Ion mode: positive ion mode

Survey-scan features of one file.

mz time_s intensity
638.874 42 3.5e2
225.986 42 2.1e2
670.826 42 1.4e2
524.893 42 1.1e2
414.887 42 1.1e2
526.896 42 9.4e1
109.998 43 7.8e2
223.985 43 5.4e2
182.958 43 4.7e2
640.874 43 4.3e2
200.971 43 3.5e2
112.006 43 3.0e2
639.876 43 3.0e2
382.927 43 2.6e2
213.914 43 2.4e2
254.939 43 2.0e2
384.922 43 1.9e2
224.990 43 1.9e2
671.828 43 1.9e2
413.882 43 1.9e2
184.960 43 1.7e2
268.947 43 1.7e2
128.019 43 1.4e2
410.919 43 1.3e2
201.976 43 1.2e2
612.876 43 8.9e1
411.924 43 8.7e1
231.923 43 8.2e1
140.963 43 1.9e2
114.987 43 1.6e2
183.963 43 1.6e2
269.946 43 8.6e1
129.035 43 8.5e1
450.897 43 7.6e1
214.917 43 7.4e1
111.008 44 3.1e2
140.961 44 1.9e2
151.034 44 1.3e2
415.875 44 8.3e1
526.749 46 3.3e2
442.792 46 2.6e2
190.911 46 1.3e2
610.711 46 9.9e1
542.722 47 6.9e2
274.871 47 3.8e2
544.723 47 3.5e2
460.763 47 2.7e2
626.678 47 1.0e2
444.790 47 8.9e1
207.893 47 7.6e1
290.842 47 2.5e3
206.879 47 1.6e3
292.844 47 8.1e2
208.883 47 4.8e2
716.599 47 2.6e2
294.844 47 1.0e2
122.922 48 1.1e3
718.602 48 2.1e2
124.923 48 2.0e2
724.562 48 1.4e2
622.634 48 1.3e2
878.538 48 8.7e1
1066.393 48 7.5e1
208.971 49 9.1e2
114.894 49 2.6e2
222.030 49 2.2e2
204.868 49 1.4e2
104.099 50 6.3e2
185.033 50 4.0e2
171.015 50 3.3e2
105.111 50 9.9e1
174.894 50 2.5e2
184.072 50 1.5e2
348.777 50 1.1e2
186.018 51 2.1e2
310.824 51 1.7e2
258.110 51 1.4e2
148.056 51 6.0e2
102.054 51 1.3e2
215.017 52 2.5e2
147.075 52 2.5e2
104.070 52 2.4e2
219.024 52 2.6e2
455.107 53 1.2e3
293.061 54 5.3e2
138.052 54 3.4e2
116.067 55 4.7e2
543.122 55 8.8e2
325.108 55 4.2e2
335.060 55 4.2e2
490.172 55 3.8e2
441.096 55 1.4e2
289.088 55 9.1e1
685.230 55 8.4e1
134.047 55 7.9e1
348.064 56 9.6e2
276.120 56 2.4e2
343.122 56 2.4e2
145.049 56 1.6e2
325.037 56 1.5e2
123.053 56 1.4e2
707.201 56 1.2e2
484.106 56 1.1e2
163.061 56 9.4e1
666.165 56 9.2e1
1408.405 56 8.1e1
649.173 56 8.0e1
381.056 56 3.6e3
382.075 56 9.2e2
383.075 56 7.2e2
723.186 56 6.0e2
365.099 56 5.3e2
1065.298 56 2.0e2
127.039 56 1.8e2
476.159 56 1.0e2
643.159 56 9.7e1
381.544 56 8.1e1
460.196 57 3.4e2
613.148 57 1.1e2
1201.230 57 7.8e1
1543.327 57 7.7e1
859.111 57 1.6e2
263.012 58 5.2e2
118.084 58 2.4e2
277.029 59 1.8e2
242.987 59 3.4e2
130.050 59 8.6e1
280.947 59 7.7e1
152.056 79 7.7e1
348.062 80 1.1e3
118.085 80 2.6e2
484.107 80 1.7e2
146.092 80 7.6e1
136.061 80 7.5e1
185.007 82 1.0e2
133.031 85 1.1e2
150.058 86 1.5e2
242.987 90 2.2e2
169.011 90 1.7e2
393.980 91 2.6e2
129.017 91 2.4e2
438.979 91 2.0e2
437.972 91 1.9e2
409.015 91 9.4e1
139.002 92 2.1e2
111.007 92 8.2e1
157.013 92 8.0e1
337.087 93 1.5e2
130.048 109 7.9e1
322.079 109 4.1e2
643.158 109 2.7e2
330.057 110 1.7e2
332.129 110 2.8e2
229.153 112 8.8e1
113.032 112 8.4e1
183.085 113 1.0e2
182.075 113 7.1e2
613.150 113 4.9e2
165.051 113 4.8e2
307.075 113 4.2e2
136.073 113 2.8e2
484.111 113 1.2e2
308.084 113 1.1e2
147.043 113 1.1e2
123.044 113 1.0e2
166.058 113 7.7e1
346.052 114 1.6e2
101.023 114 1.4e2
484.116 114 1.3e2
269.159 114 8.6e1
355.074 114 7.8e1
348.069 118 2.8e2
269.107 119 3.9e2
136.060 119 3.7e2
132.095 123 6.5e2
152.055 123 1.2e2
284.099 123 8.7e1
133.105 123 8.0e1
346.108 127 1.1e2
334.159 128 1.4e2
229.156 129 1.3e2
261.143 132 1.2e2
203.138 136 8.0e1
160.075 137 7.7e1
247.127 148 1.2e2
167.090 153 2.1e2
131.047 153 1.0e2
121.085 154 1.8e2
131.050 154 9.3e1
158.964 157 7.2e1
203.137 160 9.5e1
281.146 161 1.7e2
158.961 161 7.6e1
220.116 163 3.9e2
219.131 164 2.8e2
308.093 167 9.2e1
219.048 171 1.4e2
203.137 171 1.5e2
233.149 171 1.3e2
474.164 176 6.3e2
342.211 176 7.4e1
243.134 177 8.8e1
298.094 183 1.1e2
501.118 184 1.6e2
231.167 185 1.1e2
253.118 186 1.0e2
235.143 186 1.7e2
229.151 187 1.1e2
158.962 188 7.8e1
448.186 189 9.2e2
205.093 193 5.1e2
189.071 193 2.0e2
307.167 194 1.5e2
561.234 196 2.7e2
359.227 198 1.6e2
231.168 201 2.9e2
730.150 202 8.0e1
611.151 211 1.9e2
582.143 217 2.1e3
1161.274 217 2.7e2
563.134 217 1.3e2
613.129 217 1.2e2
608.095 217 8.1e1
581.132 218 5.2e3
580.135 218 1.5e2
693.070 218 8.3e1
438.184 219 1.4e2
177.052 220 1.1e2
449.099 221 1.5e2
467.111 221 1.4e2
158.963 225 8.8e1
408.173 227 1.6e2
158.960 227 7.4e1
265.152 227 1.2e2
595.153 228 3.0e2
582.144 229 2.3e3
293.113 229 7.6e1
580.131 229 1.9e2
579.124 229 1.1e2
406.162 229 9.4e1
1741.412 229 7.7e1
727.200 231 9.9e1
408.176 231 2.2e2
634.052 232 8.1e1
583.150 232 5.9e2
1161.279 232 3.2e2
245.184 232 2.5e2
563.128 232 2.3e2
613.132 232 1.6e2
1742.399 232 8.2e1
1215.189 232 7.4e1
566.149 234 2.0e3
1146.295 234 7.5e1
547.135 234 1.8e2
209.152 235 8.2e1
1221.297 236 2.8e2
612.156 236 3.9e3
449.100 236 3.6e2
610.142 236 2.8e2
643.139 236 1.6e2
1831.443 236 9.8e1
633.141 236 7.4e1
664.061 237 1.6e2
609.140 237 1.5e2
665.068 237 1.5e2
1275.215 237 1.0e2
515.130 237 7.2e1
757.205 239 1.1e2
422.156 239 1.3e2
291.174 239 7.5e1
595.157 240 4.8e2
652.799 243 1.7e2
245.183 244 3.3e2
566.149 245 1.8e3
547.139 245 1.4e2
727.201 246 2.0e2
340.069 246 7.0e2
437.988 246 1.1e2
731.039 246 1.1e2
1069.103 246 8.7e1
1068.101 246 7.4e1
434.012 246 7.3e1
437.981 247 1.0e2
449.089 248 3.0e3
450.104 248 8.7e2
322.175 248 7.7e1
448.094 248 1.8e2
431.093 248 9.3e1
773.179 250 9.8e1
547.135 250 3.5e2
1182.200 250 9.7e1
566.148 251 2.9e3
1129.289 251 1.5e2
236.177 256 5.1e2
596.160 258 4.2e3
1242.223 258 1.7e2
433.106 258 5.4e2
648.070 258 1.9e2
649.071 258 1.5e2
617.141 259 8.6e1
480.213 260 5.7e2
480.217 261 7.1e2
758.186 264 2.5e3
565.147 264 3.0e2
179.069 264 1.4e2
197.079 264 8.9e1
482.230 265 3.8e2
626.171 266 4.4e3
787.197 266 4.1e3
463.118 266 2.9e2
679.084 266 1.2e2
1411.365 266 8.9e1
819.183 266 7.7e1
678.080 266 1.5e2
1302.235 266 9.2e1
480.216 268 5.4e2
482.231 270 2.5e2
771.204 271 9.6e1
801.208 271 8.2e1
683.134 272 1.2e3
596.163 272 1.2e2
685.136 272 1.1e2
332.216 272 8.3e1
715.127 272 7.6e1
279.170 273 1.5e2
433.105 274 7.4e2
787.195 277 1.4e2
347.168 277 7.4e1
339.065 280 3.3e2
341.136 280 1.9e2
593.146 280 1.5e2
358.139 280 7.9e1
503.186 280 7.6e2
538.222 280 1.3e2
669.159 280 1.1e2
757.187 281 5.9e2
593.138 281 1.5e2
609.167 281 8.9e1
787.196 281 1.5e2
147.043 282 1.3e2
463.115 284 9.8e2
449.105 286 3.2e2
339.070 286 1.5e2
479.114 287 1.2e2
321.056 288 1.8e2
158.962 288 9.5e1
802.214 291 3.3e3
855.129 291 8.8e1
741.188 292 6.2e3
493.125 293 9.4e2
331.074 293 8.5e2
771.181 293 1.1e4
772.203 293 4.4e3
655.176 295 4.2e2
347.073 296 1.2e2
516.149 298 8.1e1
569.305 302 1.1e2
639.180 303 1.5e3
609.172 304 1.6e2
577.146 306 6.9e2
625.169 307 5.0e2
741.189 308 9.7e2
787.201 309 7.3e1
801.209 309 2.2e2
771.199 310 9.1e2
799.157 312 8.9e1
158.960 312 1.0e2
353.082 315 4.3e2
859.179 316 8.6e2
588.071 318 7.6e1
493.108 319 4.4e3
494.123 319 1.7e3
985.245 319 1.7e3
495.135 319 4.2e2
492.117 319 1.4e2
1038.163 319 1.2e2
829.171 319 1.2e2
331.079 319 9.9e1
522.241 319 8.9e1
829.164 319 1.1e2
463.116 320 4.8e2
214.177 320 1.8e2
744.206 330 1.3e2
831.221 331 4.0e2
493.125 332 5.0e2
745.194 332 1.7e2
754.246 332 1.4e2
719.205 333 8.9e2
689.196 333 6.5e2
515.147 333 3.1e2
801.213 334 9.1e1
595.289 335 7.5e1
659.190 339 1.5e2
719.204 339 1.1e2
801.212 341 4.6e2
567.165 342 9.5e1
689.196 343 8.7e2
579.127 344 7.2e1
771.208 346 1.0e2
213.147 347 1.2e2
